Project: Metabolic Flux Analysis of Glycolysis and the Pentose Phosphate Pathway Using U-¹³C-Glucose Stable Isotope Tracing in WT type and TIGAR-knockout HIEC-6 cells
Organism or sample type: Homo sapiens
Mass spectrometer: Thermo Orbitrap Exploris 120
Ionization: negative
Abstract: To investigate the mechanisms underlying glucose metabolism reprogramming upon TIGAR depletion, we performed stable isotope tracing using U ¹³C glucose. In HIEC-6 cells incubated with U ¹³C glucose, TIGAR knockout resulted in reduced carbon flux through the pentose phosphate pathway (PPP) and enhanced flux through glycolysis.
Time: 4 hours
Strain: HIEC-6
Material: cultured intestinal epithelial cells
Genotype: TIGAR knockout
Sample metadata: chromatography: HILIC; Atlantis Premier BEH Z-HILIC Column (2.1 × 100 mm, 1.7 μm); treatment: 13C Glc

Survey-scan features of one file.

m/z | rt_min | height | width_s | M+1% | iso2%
117.929 | 1.76 | 5.8e5 | 1 | - | -
114.949 | 1.77 | 2.1e5 | 5 | - | -
117.929 | 1.79 | 6.0e5 | 2 | - | -
151.026 | 1.79 | 3.3e5 | 3 | 6 | -
141.017 | 1.80 | 1.5e6 | 3 | - | -
201.025 | 1.80 | 3.5e5 | 2 | - | -
154.947 | 1.80 | 1.9e5 | 6 | - | -
186.114 | 1.80 | 1.6e5 | 1 | - | -
114.934 | 1.81 | 2.7e5 | 4 | - | -
99.926 | 1.81 | 1.6e5 | 21 | - | -
143.991 | 1.81 | 2.1e5 | 20 | - | -
168.990 | 1.83 | 3.3e5 | 2 | - | -
160.936 | 1.84 | 1.0e6 | 4 | - | -
186.114 | 1.84 | 3.2e5 | 3 | 10 | -
85.004 | 1.84 | 3.1e5 | 14 | - | -
114.934 | 1.84 | 2.6e5 | 2 | - | -
170.833 | 1.85 | 2.4e5 | 13 | - | -
159.939 | 1.87 | 3.8e5 | 15 | - | -
142.925 | 1.87 | 3.1e5 | 14 | - | -
154.947 | 1.87 | 1.8e5 | 16 | - | -
160.935 | 1.88 | 1.3e6 | 3 | - | -
161.936 | 1.89 | 1.5e5 | 14 | - | -
116.972 | 1.89 | 4.1e5 | 4 | - | -
170.833 | 1.89 | 2.8e5 | 2 | - | -
114.934 | 1.89 | 2.5e5 | 5 | - | -
119.947 | 1.89 | 1.6e5 | 6 | - | -
168.836 | 1.90 | 1.8e5 | 14 | - | -
159.939 | 1.90 | 4.4e5 | 2 | - | -
201.026 | 1.90 | 4.0e5 | 18 | - | -
141.017 | 1.91 | 1.6e6 | 4 | - | -
142.925 | 1.91 | 3.7e5 | 2 | - | -
114.949 | 1.91 | 2.1e5 | 7 | - | -
191.984 | 1.91 | 4.3e5 | 31 | 7 | -
142.925 | 1.93 | 3.8e5 | 1 | - | -
159.939 | 1.93 | 4.5e5 | 3 | - | -
170.833 | 1.94 | 3.1e5 | 2 | - | -
134.895 | 1.94 | 5.2e5 | 2 | - | -
160.935 | 1.95 | 1.7e6 | 4 | - | -
267.074 | 1.96 | 7.6e5 | 3 | 11 | -
272.090 | 1.96 | 3.2e5 | 3 | 8 | -
117.929 | 1.98 | 4.4e5 | 1 | - | -
160.935 | 1.98 | 1.7e6 | 2 | 10 | 3
119.947 | 1.98 | 1.6e5 | 4 | - | -
159.939 | 1.99 | 5.4e5 | 5 | - | -
117.929 | 2.00 | 4.3e5 | 1 | - | -
160.935 | 2.01 | 1.8e6 | 2 | - | -
142.925 | 2.01 | 4.6e5 | 3 | - | -
141.017 | 2.02 | 1.7e6 | 5 | - | -
163.840 | 2.03 | 5.6e5 | 1 | - | -
165.837 | 2.03 | 5.3e5 | 1 | - | -
117.929 | 2.03 | 4.4e5 | 2 | - | -
211.929 | 2.03 | 2.5e5 | 29 | - | -
167.834 | 2.03 | 1.8e5 | 1 | - | -
119.947 | 2.03 | 1.8e5 | 5 | - | -
94.925 | 2.03 | 1.8e5 | 2 | - | -
114.949 | 2.03 | 2.0e5 | 5 | - | -
142.925 | 2.04 | 4.8e5 | 2 | - | -
141.017 | 2.05 | 1.6e6 | 2 | - | -
142.925 | 2.06 | 4.7e5 | 1 | - | -
143.991 | 2.06 | 1.8e5 | 3 | - | -
317.977 | 2.06 | 1.7e5 | 24 | - | -
255.098 | 2.06 | 6.1e5 | 4 | - | -
116.972 | 2.06 | 3.9e5 | 1 | - | -
141.017 | 2.07 | 1.8e6 | 2 | - | -
159.939 | 2.07 | 5.9e5 | 2 | - | -
170.833 | 2.07 | 3.9e5 | 1 | - | -
481.983 | 2.08 | 1.7e5 | 21 | - | -
141.017 | 2.09 | 1.6e6 | 4 | - | -
218.958 | 2.09 | 1.9e5 | 30 | - | -
165.837 | 2.09 | 2.0e5 | 4 | - | -
172.830 | 2.10 | 2.3e5 | 18 | - | -
159.939 | 2.11 | 7.0e5 | 2 | - | -
304.979 | 2.11 | 3.4e5 | 4 | - | -
142.925 | 2.11 | 5.9e5 | 4 | - | -
238.913 | 2.11 | 5.1e5 | 32 | - | -
117.929 | 2.12 | 5.9e5 | 6 | - | -
201.025 | 2.12 | 3.5e5 | 4 | - | -
134.895 | 2.12 | 1.2e6 | 3 | - | -
159.939 | 2.12 | 8.4e5 | 3 | - | -
161.936 | 2.12 | 3.4e5 | 17 | - | -
527.095 | 2.12 | 2.2e5 | 5 | - | -
100.934 | 2.13 | 1.2e6 | 1 | - | -
321.039 | 2.13 | 4.9e5 | 3 | 11 | -
190.100 | 2.13 | 9.0e5 | 2 | 7 | -
281.010 | 2.13 | 3.1e5 | 5 | 16 | 18
295.943 | 2.13 | 2.0e5 | 4 | - | -
117.929 | 2.14 | 7.3e5 | 2 | - | -
222.030 | 2.14 | 6.5e5 | 5 | - | -
136.892 | 2.14 | 5.4e5 | 7 | - | -
299.936 | 2.14 | 5.4e5 | 4 | - | -
634.151 | 2.14 | 2.8e5 | 4 | - | -
236.023 | 2.14 | 1.6e5 | 5 | - | -
100.934 | 2.14 | 1.7e6 | 2 | - | -
134.895 | 2.14 | 1.5e6 | 2 | - | -
115.921 | 2.14 | 1.2e6 | 2 | - | -
528.092 | 2.14 | 3.5e5 | 5 | 26 | -
99.926 | 2.14 | 3.4e5 | 6 | - | -
201.071 | 2.14 | 3.0e5 | 3 | - | -
538.194 | 2.14 | 2.9e5 | 3 | 44 | -
447.086 | 2.14 | 2.4e5 | 4 | - | -
135.895 | 2.14 | 2.0e5 | 6 | - | -
236.953 | 2.14 | 1.9e5 | 12 | - | -
72.009 | 2.15 | 1.0e6 | 3 | - | -
550.149 | 2.15 | 9.4e5 | 3 | - | -
385.070 | 2.15 | 5.2e5 | 3 | 21 | 36
299.021 | 2.15 | 3.9e5 | 6 | 15 | -
449.064 | 2.15 | 3.8e5 | 3 | 25 | -
224.028 | 2.15 | 3.7e5 | 8 | - | -
256.966 | 2.15 | 2.6e5 | 6 | - | -
247.078 | 2.15 | 2.5e5 | 7 | - | -
293.175 | 2.15 | 2.2e5 | 5 | 31 | -
737.210 | 2.15 | 2.1e5 | 2 | - | -
820.212 | 2.15 | 2.1e5 | 3 | 56 | 29
620.197 | 2.15 | 2.0e5 | 3 | 27 | -
165.069 | 2.15 | 1.9e5 | 3 | - | -
341.031 | 2.15 | 1.3e6 | 7 | 14 | -
249.049 | 2.15 | 1.2e6 | 4 | 13 | -
280.013 | 2.15 | 9.9e5 | 5 | 13 | 39
202.079 | 2.15 | 7.5e5 | 5 | 15 | -
142.925 | 2.15 | 7.1e5 | 3 | - | -
340.034 | 2.15 | 6.4e5 | 6 | 13 | 37
633.150 | 2.15 | 5.3e5 | 4 | - | -
297.939 | 2.15 | 4.7e5 | 4 | 10 | -
319.962 | 2.15 | 4.5e5 | 5 | 12 | -
421.047 | 2.15 | 3.1e5 | 4 | - | -
296.937 | 2.15 | 2.9e5 | 4 | - | -
201.997 | 2.15 | 2.7e5 | 2 | - | -
738.209 | 2.15 | 2.4e5 | 2 | - | -
101.934 | 2.15 | 1.9e5 | 2 | - | -
819.213 | 2.15 | 1.7e5 | 3 | - | -
269.139 | 2.15 | 1.7e5 | 4 | - | -
445.092 | 2.16 | 1.0e6 | 4 | - | -
203.087 | 2.16 | 6.0e5 | 4 | - | -
632.152 | 2.16 | 4.3e5 | 3 | - | -
433.136 | 2.16 | 4.0e5 | 4 | 27 | -
367.107 | 2.16 | 3.7e5 | 4 | 32 | 16
301.933 | 2.16 | 2.6e5 | 4 | - | -
427.119 | 2.16 | 2.2e5 | 3 | 18 | -
234.007 | 2.16 | 1.5e5 | 6 | - | -
115.921 | 2.16 | 1.3e6 | 2 | - | -
134.895 | 2.16 | 1.3e6 | 2 | - | -
115.040 | 2.16 | 3.2e5 | 2 | - | -
715.154 | 2.16 | 2.5e5 | 4 | - | -
515.139 | 2.16 | 2.3e5 | 5 | 28 | -
236.105 | 2.16 | 2.1e5 | 4 | - | -
243.160 | 2.16 | 1.8e5 | 4 | - | -
117.929 | 2.17 | 6.7e5 | 6 | - | -
114.934 | 2.17 | 3.2e5 | 6 | - | -
114.949 | 2.17 | 3.1e5 | 7 | - | -
322.061 | 2.17 | 3.0e5 | 6 | - | -
714.155 | 2.17 | 1.7e5 | 4 | - | -
168.989 | 2.17 | 3.3e5 | 18 | - | -
610.095 | 2.18 | 1.7e5 | 4 | 27 | -
159.939 | 2.19 | 7.9e5 | 2 | - | -
142.925 | 2.19 | 6.6e5 | 4 | - | -
141.929 | 2.19 | 1.7e5 | 17 | - | -
158.939 | 2.20 | 1.7e6 | 8 | - | -
316.987 | 2.20 | 2.8e5 | 7 | - | -
159.939 | 2.21 | 6.5e5 | 2 | - | -
170.833 | 2.21 | 5.2e5 | 2 | 7 | -
116.972 | 2.21 | 1.7e5 | 4 | - | -
141.017 | 2.22 | 1.3e6 | 3 | - | -
211.929 | 2.22 | 1.6e5 | 4 | - | -
168.836 | 2.22 | 3.6e5 | 4 | - | -
317.148 | 2.24 | 5.6e5 | 4 | 17 | -
209.155 | 2.25 | 6.9e5 | 6 | - | -
412.105 | 2.25 | 4.6e5 | 3 | - | -
411.107 | 2.25 | 1.6e5 | 3 | - | -
160.936 | 2.25 | 1.4e6 | 1 | - | -
100.934 | 2.25 | 6.9e5 | 1 | - | -
165.075 | 2.25 | 3.0e5 | 3 | - | -
390.058 | 2.25 | 1.5e5 | 3 | - | -
293.175 | 2.26 | 3.0e5 | 5 | 25 | -
202.038 | 2.26 | 2.7e5 | 5 | - | -
293.043 | 2.26 | 1.8e5 | 3 | - | -
160.935 | 2.26 | 1.2e6 | 2 | - | -
246.028 | 2.26 | 8.8e5 | 5 | - | -
243.062 | 2.26 | 6.6e5 | 3 | 11 | -
306.049 | 2.26 | 5.2e5 | 6 | 15 | 46
379.118 | 2.26 | 4.2e5 | 4 | - | -
483.178 | 2.26 | 3.8e5 | 4 | 16 | -
240.992 | 2.26 | 3.1e5 | 5 | - | -
365.167 | 2.26 | 3.1e5 | 3 | 21 | -
613.200 | 2.26 | 3.0e5 | 4 | - | -
298.130 | 2.26 | 3.0e5 | 14 | 15 | -
359.150 | 2.26 | 2.6e5 | 4 | 19 | -
612.202 | 2.26 | 2.5e5 | 4 | - | -
118.927 | 2.26 | 2.4e5 | 19 | - | -
684.274 | 2.26 | 2.1e5 | 3 | 52 | -
153.031 | 2.26 | 2.0e5 | 3 | - | -
267.949 | 2.26 | 1.6e5 | 3 | - | -
115.921 | 2.27 | 1.1e6 | 3 | - | -
317.102 | 2.27 | 9.4e5 | 4 | 16 | 41
530.199 | 2.27 | 5.8e5 | 3 | - | -
265.037 | 2.27 | 5.6e5 | 5 | 10 | -
222.982 | 2.27 | 5.2e5 | 4 | 10 | 34
381.095 | 2.27 | 4.5e5 | 3 | 16 | -
353.078 | 2.27 | 4.5e5 | 4 | - | -
265.951 | 2.27 | 4.1e5 | 3 | - | -
288.077 | 2.27 | 4.1e5 | 5 | 16 | -
299.138 | 2.27 | 3.7e5 | 3 | - | -
236.105 | 2.27 | 2.3e5 | 5 | - | -
343.172 | 2.27 | 1.9e5 | 3 | - | -
602.271 | 2.27 | 1.8e5 | 3 | 46 | -
436.240 | 2.27 | 1.7e5 | 2 | 30 | -
221.155 | 2.27 | 1.5e5 | 5 | - | -
307.047 | 2.27 | 1.5e6 | 6 | 11 | -
377.123 | 2.27 | 1.3e6 | 4 | - | -
100.934 | 2.27 | 1.2e6 | 1 | - | -
448.196 | 2.27 | 1.0e6 | 2 | - | -
202.079 | 2.27 | 8.4e5 | 4 | 19 | -
531.197 | 2.27 | 6.5e5 | 3 | 29 | 7
215.065 | 2.27 | 6.3e5 | 4 | 11 | -
388.060 | 2.27 | 5.7e5 | 4 | - | -
262.952 | 2.27 | 3.7e5 | 4 | - | -
247.026 | 2.27 | 3.3e5 | 5 | 12 | -
265.148 | 2.27 | 3.3e5 | 5 | 29 | -
253.145 | 2.27 | 3.0e5 | 6 | 19 | -
355.074 | 2.27 | 2.4e5 | 4 | - | -
450.190 | 2.27 | 1.8e5 | 2 | 39 | 39
231.135 | 2.27 | 1.7e5 | 3 | - | -
361.105 | 2.27 | 1.5e5 | 3 | - | -
117.929 | 2.28 | 9.3e5 | 4 | - | -
203.087 | 2.28 | 6.6e5 | 3 | - | -
188.046 | 2.28 | 5.9e5 | 2 | 9 | 34
195.906 | 2.28 | 5.5e5 | 4 | - | -
114.934 | 2.28 | 4.6e5 | 5 | - | -
263.954 | 2.28 | 3.8e5 | 3 | - | -
201.071 | 2.28 | 2.9e5 | 4 | 22 | -
459.126 | 2.28 | 2.6e5 | 5 | - | -
697.227 | 2.28 | 2.5e5 | 3 | 49 | 20
272.099 | 2.28 | 2.2e5 | 5 | - | -
504.263 | 2.28 | 2.0e5 | 4 | 29 | -
285.000 | 2.28 | 1.9e5 | 5 | - | -
316.890 | 2.28 | 1.8e5 | 6 | 27 | -
159.939 | 2.28 | 4.8e5 | 3 | - | -
146.966 | 2.28 | 3.8e5 | 5 | - | -
248.024 | 2.28 | 3.5e5 | 4 | - | -
696.229 | 2.28 | 2.1e5 | 3 | - | -
460.123 | 2.29 | 4.8e5 | 5 | 11 | -
285.977 | 2.29 | 4.6e5 | 4 | - | -
336.110 | 2.29 | 2.3e5 | 4 | - | -
447.170 | 2.29 | 1.6e5 | 4 | - | -
683.276 | 2.29 | 1.6e5 | 3 | - | -
779.231 | 2.29 | 1.5e5 | 3 | - | -
542.127 | 2.30 | 1.7e5 | 6 | 41 | -
541.129 | 2.31 | 1.6e5 | 3 | - | -
159.939 | 2.31 | 6.1e5 | 2 | - | -
131.091 | 2.31 | 1.1e6 | 1 | - | -
131.091 | 2.33 | 6.9e5 | 2 | - | -
142.925 | 2.33 | 4.6e5 | 5 | - | -
158.939 | 2.35 | 1.5e6 | 12 | - | -
116.972 | 2.35 | 3.2e5 | 2 | - | -
189.034 | 2.35 | 1.8e5 | 4 | - | -
155.046 | 2.35 | 1.6e5 | 4 | - | -
201.026 | 2.36 | 3.8e5 | 13 | - | -
165.837 | 2.36 | 2.8e5 | 4 | - | -
141.017 | 2.36 | 1.5e6 | 8 | - | -
170.833 | 2.36 | 6.2e5 | 5 | - | -
211.929 | 2.36 | 2.3e5 | 6 | - | -
304.979 | 2.37 | 2.5e5 | 7 | - | -
163.840 | 2.37 | 3.1e5 | 5 | - | -
181.051 | 2.37 | 1.6e5 | 8 | 15 | -
168.836 | 2.38 | 4.1e5 | 9 | - | -
242.078 | 2.39 | 1.7e5 | 3 | 11 | -
125.875 | 2.39 | 4.6e5 | 1 | - | -
136.892 | 2.39 | 2.9e5 | 2 | - | -
248.951 | 2.41 | 3.6e5 | 5 | - | -
214.016 | 2.41 | 5.9e5 | 5 | 10 | 6
201.025 | 2.41 | 3.6e5 | 8 | - | -
148.921 | 2.41 | 2.2e5 | 5 | - | -
189.971 | 2.41 | 3.4e5 | 7 | - | -
149.919 | 2.41 | 2.9e5 | 5 | - | -
120.032 | 2.41 | 1.8e5 | 108 | - | -
115.921 | 2.42 | 2.6e5 | 2 | - | -
287.014 | 2.42 | 1.2e6 | 4 | 9 | 9
260.883 | 2.42 | 1.0e6 | 8 | - | -
125.875 | 2.42 | 8.7e5 | 2 | - | -
357.926 | 2.43 | 1.4e6 | 5 | - | -
262.880 | 2.43 | 7.1e5 | 7 | - | -
359.923 | 2.43 | 5.8e5 | 4 | 9 | 10
168.025 | 2.43 | 2.7e5 | 3 | - | -
166.018 | 2.43 | 5.6e5 | 3 | - | -
216.990 | 2.43 | 5.3e5 | 6 | - | -
168.989 | 2.43 | 2.5e5 | 32 | - | -
356.929 | 2.43 | 2.1e5 | 4 | - | -
100.934 | 2.44 | 7.1e5 | 1 | - | -
381.971 | 2.44 | 6.0e5 | 3 | 14 | -
321.950 | 2.44 | 4.9e5 | 4 | 10 | 10
454.969 | 2.44 | 2.5e5 | 3 | - | -
115.921 | 2.44 | 7.3e5 | 1 | - | -
453.044 | 2.44 | 6.7e5 | 3 | 12 | 9
223.909 | 2.44 | 1.6e5 | 6 | - | -
285.089 | 2.45 | 1.2e6 | 4 | 11 | 6
226.904 | 2.45 | 8.1e5 | 6 | - | -
320.025 | 2.45 | 6.8e5 | 3 | 11 | -
265.037 | 2.45 | 3.6e5 | 5 | - | -
127.872 | 2.45 | 2.8e5 | 4 | - | -
319.027 | 2.45 | 2.5e5 | 3 | 17 | 43
356.999 | 2.45 | 1.6e5 | 3 | - | -
380.046 | 2.45 | 1.2e6 | 3 | 17 | 5
160.936 | 2.45 | 8.8e5 | 1 | - | -
285.977 | 2.45 | 2.4e5 | 4 | - | -
238.066 | 2.45 | 2.1e5 | 2 | - | -
531.197 | 2.45 | 2.1e5 | 3 | 37 | -
276.035 | 2.45 | 1.7e5 | 3 | - | -
383.020 | 2.45 | 1.6e5 | 3 | - | -
533.121 | 2.45 | 1.6e5 | 4 | - | -
299.138 | 2.45 | 1.5e5 | 2 | - | -
115.921 | 2.45 | 1.0e6 | 2 | - | -
451.119 | 2.45 | 1.0e6 | 3 | 17 | -
125.875 | 2.45 | 9.3e5 | 3 | - | -
208.056 | 2.45 | 7.5e5 | 3 | 7 | -
117.929 | 2.45 | 5.9e5 | 5 | 13 | -
377.123 | 2.45 | 5.5e5 | 3 | - | -
338.995 | 2.45 | 4.2e5 | 3 | - | -
306.049 | 2.45 | 3.3e5 | 5 | - | -
353.078 | 2.45 | 2.6e5 | 3 | - | -
355.003 | 2.45 | 2.5e5 | 3 | - | -
288.077 | 2.45 | 2.5e5 | 4 | - | -
263.954 | 2.45 | 2.2e5 | 4 | - | -
450.121 | 2.45 | 2.0e5 | 2 | - | -
379.117 | 2.45 | 1.9e5 | 3 | - | -
530.199 | 2.45 | 1.6e5 | 3 | - | -
307.047 | 2.46 | 1.0e6 | 5 | - | -
202.079 | 2.46 | 7.7e5 | 4 | - | -
317.102 | 2.46 | 4.8e5 | 3 | 14 | 40
188.046 | 2.46 | 3.3e5 | 4 | - | -
448.196 | 2.46 | 3.2e5 | 3 | - | -
247.026 | 2.46 | 3.0e5 | 5 | - | -
262.952 | 2.46 | 2.9e5 | 4 | - | -
265.148 | 2.46 | 2.7e5 | 6 | 20 | -
127.872 | 2.46 | 2.5e5 | 2 | - | -
275.037 | 2.46 | 2.3e5 | 4 | - | -
131.084 | 2.46 | 1.9e5 | 3 | - | -
283.164 | 2.46 | 1.7e6 | 3 | 13 | -
100.934 | 2.46 | 1.4e6 | 3 | - | -
212.090 | 2.46 | 1.2e6 | 5 | 12 | -
449.194 | 2.46 | 8.8e5 | 2 | 16 | -
209.155 | 2.46 | 6.0e5 | 6 | 17 | -
246.028 | 2.46 | 5.6e5 | 4 | 14 | 43
222.982 | 2.46 | 3.7e5 | 5 | - | -
265.951 | 2.46 | 3.3e5 | 4 | - | -
164.072 | 2.46 | 3.1e5 | 5 | - | -
283.003 | 2.46 | 3.1e5 | 6 | - | -
293.175 | 2.46 | 2.8e5 | 5 | - | -
171.078 | 2.46 | 2.7e5 | 4 | - | -
94.981 | 2.46 | 2.4e5 | 3 | - | -
168.012 | 2.46 | 2.0e5 | 2 | - | -
236.105 | 2.46 | 1.9e5 | 5 | - | -
202.038 | 2.46 | 1.8e5 | 4 | - | -
240.992 | 2.46 | 1.7e5 | 4 | - | -
215.068 | 2.46 | 1.6e5 | 5 | - | -
427.071 | 2.47 | 5.1e5 | 3 | 16 | 36
201.071 | 2.47 | 3.6e5 | 3 | - | -
522.189 | 2.47 | 3.6e5 | 2 | 22 | -
524.114 | 2.47 | 3.4e5 | 3 | - | -
521.191 | 2.47 | 2.4e5 | 2 | - | -
460.123 | 2.47 | 2.4e5 | 4 | - | -
215.065 | 2.47 | 2.3e5 | 4 | - | -
157.037 | 2.47 | 2.0e5 | 2 | - | -
356.159 | 2.47 | 4.8e5 | 3 | 23 | -
390.097 | 2.47 | 2.7e5 | 3 | - | -
253.145 | 2.47 | 2.4e5 | 7 | 25 | -
134.895 | 2.48 | 1.4e6 | 17 | - | -
428.996 | 2.48 | 3.8e5 | 3 | 17 | 35
241.039 | 2.48 | 1.7e5 | 4 | - | -
429.154 | 2.48 | 4.5e5 | 2 | 26 | -
261.041 | 2.48 | 3.7e5 | 3 | - | -
159.093 | 2.48 | 3.6e5 | 3 | 15 | -
358.084 | 2.48 | 3.6e5 | 4 | 21 | -
391.094 | 2.48 | 2.1e5 | 3 | - | -
192.911 | 2.48 | 2.0e5 | 6 | - | -
116.051 | 2.49 | 4.5e5 | 3 | - | -
333.951 | 2.49 | 3.6e5 | 3 | - | -
331.954 | 2.49 | 5.1e5 | 4 | - | -
170.833 | 2.49 | 5.0e5 | 7 | - | -
285.085 | 2.49 | 4.7e5 | 4 | 18 | -
225.065 | 2.49 | 4.6e5 | 4 | 14 | -
130.085 | 2.49 | 1.9e5 | 2 | - | -
142.925 | 2.50 | 3.6e5 | 10 | - | -
160.935 | 2.50 | 1.3e6 | 2 | - | -
319.023 | 2.50 | 2.2e5 | 4 | - | -
307.068 | 2.50 | 1.8e5 | 4 | 23 | -
71.014 | 2.50 | 1.7e5 | 4 | - | -
159.939 | 2.50 | 5.0e5 | 7 | - | -
131.091 | 2.51 | 6.8e5 | 2 | - | -
141.017 | 2.52 | 1.3e6 | 1 | - | -
163.840 | 2.52 | 4.1e5 | 1 | - | -
160.936 | 2.52 | 1.3e6 | 3 | - | -
172.830 | 2.52 | 3.7e5 | 4 | 11 | 40
164.072 | 2.52 | 2.1e5 | 14 | - | -
170.833 | 2.53 | 7.3e5 | 2 | - | -
168.836 | 2.53 | 4.8e5 | 3 | - | -
165.837 | 2.53 | 3.5e5 | 3 | - | -
141.017 | 2.54 | 1.4e6 | 1 | - | -
147.068 | 2.55 | 4.1e5 | 1 | - | -
153.067 | 2.55 | 4.4e5 | 1 | - | -
116.972 | 2.55 | 2.4e5 | 5 | - | -
256.059 | 2.55 | 2.4e5 | 2 | - | -
